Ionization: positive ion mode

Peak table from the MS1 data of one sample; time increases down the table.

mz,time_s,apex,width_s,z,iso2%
605.082,64,5.0e1,5,-,-
145.049,64,4.5e1,12,-,-
303.039,65,3.9e1,4,-,-
531.064,65,7.8e1,8,-,-
456.998,65,6.4e1,6,-,-
408.988,65,5.4e1,4,-,-
459.026,65,4.7e1,4,-,-
414.012,65,4.6e1,4,-,-
184.078,65,4.1e1,5,-,-
660.949,65,3.8e1,9,-,-
411.008,66,5.8e1,8,-,-
368.989,66,4.6e1,4,-,-
379.966,67,4.8e1,6,-,-
277.971,68,9.2e1,4,-,-
335.980,68,6.7e1,7,-,-
627.995,68,6.4e1,7,-,-
393.983,68,5.6e1,6,-,-
157.012,68,5.7e1,13,-,-
281.056,68,5.6e1,4,-,-
413.010,68,4.7e1,5,-,-
720.032,68,3.9e1,2,-,-
371.010,69,7.0e1,7,-,-
522.863,69,4.7e1,7,-,-
291.017,69,4.5e1,4,-,-
454.847,69,4.3e1,5,-,-
264.965,69,4.2e1,5,-,-
190.953,69,5.0e1,6,-,-
185.974,69,4.8e1,5,-,-
398.986,70,1.5e2,5,-,-
233.970,70,1.3e2,9,-,-
321.964,70,7.8e1,6,-,-
415.004,70,7.0e1,7,-,-
187.981,70,6.4e1,8,-,-
250.970,70,5.9e1,12,-,-
452.854,70,5.4e1,2,-,-
448.845,70,4.3e1,3,-,-
382.981,70,1.5e2,12,-,-
277.974,70,1.4e2,4,-,-
321.959,70,8.8e1,3,-,-
328.966,70,7.6e1,3,-,-
521.862,70,4.6e1,3,-,-
320.974,70,4.1e1,8,-,-
131.038,70,3.7e1,4,-,-
379.971,71,4.7e1,3,-,-
718.022,71,4.2e1,4,-,-
264.023,71,3.6e1,3,-,-
319.984,71,3.6e1,6,-,-
398.991,71,1.6e2,6,1,-
229.967,71,1.5e2,8,-,-
336.971,71,9.3e1,8,-,-
238.950,71,8.0e1,8,-,-
317.966,71,6.9e1,8,-,-
190.950,71,5.5e1,6,-,-
236.954,72,1.7e2,9,-,-
366.976,72,1.0e2,7,-,-
147.937,72,5.6e1,7,-,-
187.985,72,4.6e1,6,-,-
304.149,72,4.5e1,10,-,-
364.980,73,8.7e1,5,-,-
380.979,73,5.5e1,14,-,-
301.968,73,3.8e1,5,-,-
366.982,74,1.4e2,4,-,-
368.979,74,7.9e1,6,-,-
469.014,74,5.3e1,13,-,-
436.997,74,4.9e1,5,-,-
113.965,74,4.7e1,25,-,-
142.995,74,4.1e1,4,-,-
275.978,74,3.9e1,4,-,-
141.960,75,1.8e2,25,1,-
141.017,75,1.5e2,4,-,-
408.994,75,1.0e2,5,-,-
439.000,75,8.9e1,4,-,-
410.992,75,7.9e1,3,-,-
273.985,75,7.8e1,4,-,-
271.973,75,7.7e1,7,-,-
182.964,75,7.0e1,5,-,-
308.975,75,6.5e1,11,-,-
406.988,75,4.9e1,8,-,-
376.975,75,4.8e1,5,-,-
424.987,75,3.7e1,4,-,-
186.980,75,8.4e1,14,-,-
380.975,75,4.7e1,4,-,-
114.958,76,8.4e1,16,-,-
139.987,76,7.1e1,7,-,-
158.967,76,7.0e1,7,-,-
154.970,76,5.0e1,7,-,-
223.066,76,4.1e1,15,-,-
247.040,76,3.9e1,3,-,-
140.996,77,1.4e2,18,-,-
101.966,77,1.1e2,22,-,-
308.979,77,7.4e1,14,-,-
142.992,77,5.7e1,13,-,-
145.955,77,1.5e2,18,-,-
116.954,77,4.3e1,14,-,-
243.977,78,8.3e1,6,-,-
477.958,78,1.8e2,3,-,-
686.009,78,1.4e2,3,-,-
356.156,78,1.2e2,3,-,-
716.035,78,1.2e2,2,-,-
382.040,78,1.1e2,3,-,-
